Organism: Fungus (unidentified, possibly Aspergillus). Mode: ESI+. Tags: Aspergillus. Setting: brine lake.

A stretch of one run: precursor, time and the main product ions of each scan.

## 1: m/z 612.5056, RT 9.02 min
Mz: [257.248, 301.274, 403.342, 258.251, 404.345, 345.301, 612.505, 302.277, 595.478, 363.309, 596.482, 421.354]
rel_int: [999, 590, 375, 258, 143, 137, 129, 113, 111, 75, 51, 43]

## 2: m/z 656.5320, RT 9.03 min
Mz: [301.274, 302.277, 447.368, 257.247, 656.531, 279.181, 448.371, 639.505, 258.251, 389.328]
rel_int: [999, 184, 156, 135, 96, 70, 61, 60, 50, 48]

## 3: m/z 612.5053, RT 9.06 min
Mz: [257.248, 301.273, 403.342, 258.251, 345.299, 404.346, 595.477, 302.278, 612.504, 363.310, 461.383, 346.302, 361.295]
rel_int: [999, 563, 381, 208, 133, 106, 104, 101, 97, 56, 43, 42, 42]

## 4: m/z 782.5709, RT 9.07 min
Mz: [782.572, 780.555, 778.537, 779.540, 520.340, 719.463, 595.469, 720.466, 695.521, 596.473, 721.475]
rel_int: [999, 123, 22, 19, 13, 11, 10, 8, 8, 5, 5]

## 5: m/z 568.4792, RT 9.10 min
Mz: [301.274, 302.277, 359.316, 257.248, 360.318, 551.452]
rel_int: [999, 197, 185, 85, 55, 40]

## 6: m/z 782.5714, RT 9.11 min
Mz: [782.572, 780.554, 778.537, 779.540, 719.463, 595.470, 720.465, 520.340, 721.476, 596.474, 695.522, 597.484]
rel_int: [999, 130, 44, 36, 20, 17, 17, 12, 10, 10, 10, 5]

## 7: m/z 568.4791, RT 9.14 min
Mz: [301.274, 359.316, 302.277, 257.247, 360.319]
rel_int: [999, 230, 227, 74, 60]

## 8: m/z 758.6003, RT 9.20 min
Mz: [758.596, 301.274, 257.247, 491.395, 756.560, 265.164, 671.521, 302.277, 673.539, 345.299, 323.207, 433.353, 492.397, 741.571, 258.251, 672.525, 451.363, 669.506, 674.541]
rel_int: [999, 823, 495, 241, 194, 188, 158, 139, 127, 121, 105, 80, 80, 80, 78, 71, 62, 56, 52]

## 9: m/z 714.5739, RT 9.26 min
Mz: [575.504, 301.274, 576.507, 447.368, 714.574, 302.277, 257.248, 577.515]
rel_int: [999, 466, 281, 95, 91, 90, 85, 54]

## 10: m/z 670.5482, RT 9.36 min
Mz: [257.248, 301.274, 403.343, 258.251, 670.546, 345.300, 404.345, 302.278, 653.520, 654.523, 311.296, 363.311, 668.619, 421.352, 346.306]
rel_int: [999, 474, 450, 277, 249, 173, 107, 96, 96, 62, 58, 55, 51, 47, 47]

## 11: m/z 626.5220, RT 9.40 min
Mz: [301.274, 359.316, 302.277, 257.249, 360.319, 626.520, 417.357]
rel_int: [999, 237, 232, 82, 63, 59, 45]

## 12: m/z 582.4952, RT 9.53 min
Mz: [315.290, 257.248, 316.293, 373.331, 285.278, 258.251, 565.467, 501.377]
rel_int: [999, 273, 228, 89, 75, 72, 60, 45]
